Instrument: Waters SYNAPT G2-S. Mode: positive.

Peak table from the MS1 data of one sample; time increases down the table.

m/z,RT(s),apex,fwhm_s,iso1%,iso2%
766.5321,807,4.7e4,17,32,-
812.5158,807,4.2e4,13,51,-
794.5640,807,4.1e4,17,44,20
786.5022,807,3.4e4,13,60,-
826.5662,807,3.2e4,13,-,-
734.5662,807,3.1e4,17,49,-
814.5298,807,2.6e4,13,27,-
814.6291,807,2.6e4,17,-,-
623.5014,807,2.4e4,17,47,27
184.0735,807,2.3e4,17,-,-
716.5197,807,2.3e4,13,47,-
738.5031,807,2.2e4,17,-,-
703.5715,807,2.1e4,13,-,-
740.5185,807,1.9e4,17,54,-
742.5337,807,1.8e4,13,47,-
828.4912,807,1.7e4,13,59,-
800.5413,807,1.7e4,21,25,-
720.5867,807,1.6e4,17,-,-
718.5343,807,1.5e4,13,-,-
762.5043,807,1.3e4,17,35,-
816.5449,807,1.2e4,17,-,-
651.5309,807,1.2e4,17,37,-
820.5811,807,1.1e4,17,-,-
730.5359,807,1.1e4,17,21,-
649.5148,807,1.0e4,17,-,-
603.5324,807,8.5e3,13,-,-
789.5204,807,7.9e3,17,-,-
824.4674,807,7.7e3,13,-,-
754.5375,807,7.6e3,25,-,-
815.5240,807,7.4e3,17,-,-
575.5014,807,6.3e3,16,-,-
653.5465,807,5.9e3,26,-,-
577.5145,807,4.5e3,13,-,-
844.4641,807,4.0e3,21,-,-
599.5008,807,3.5e3,17,-,-
597.4856,807,3.4e3,21,-,-
544.2663,807,3.1e3,17,-,-
139.9881,811,4.7e4,12,-,-
478.3280,811,4.5e4,12,-,-
100.9570,811,3.2e4,12,-,-
124.9647,811,2.1e4,12,-,-
141.9836,811,1.8e4,12,-,-
764.4592,811,8.8e3,12,-,-
126.9604,811,8.3e3,12,-,-
385.2732,811,7.9e3,12,-,-
361.2732,811,7.6e3,12,-,-
788.5217,811,5.8e3,25,-,-
341.3040,811,5.7e3,16,-,-
113.9640,816,8.3e4,37,4,-
115.9793,816,2.5e3,22,-,-
111.9687,820,4.0e3,37,-,-
241.8839,825,8.7e3,22,21,13
213.8890,825,6.8e3,22,17,27
184.8851,825,2.9e3,17,-,-
156.8908,825,2.3e3,22,-,-
131.9300,828,8.8e3,13,-,-
133.9281,828,4.2e3,13,-,-
217.8598,828,2.4e3,45,-,-
291.8617,828,1.9e3,17,-,-
258.8861,833,2.7e3,45,-,-
137.9879,836,3.4e4,53,8,-
135.9924,836,2.2e3,45,-,-
262.8574,840,4.7e3,52,-,-
275.8887,840,3.0e3,48,-,-
172.9775,840,2.7e3,48,-,-
191.9324,840,1.7e3,32,-,-
218.8672,845,2.2e3,48,-,-
172.8623,845,1.7e3,48,-,-
101.9402,848,1.8e3,69,-,-
234.8624,853,2.7e3,48,-,-
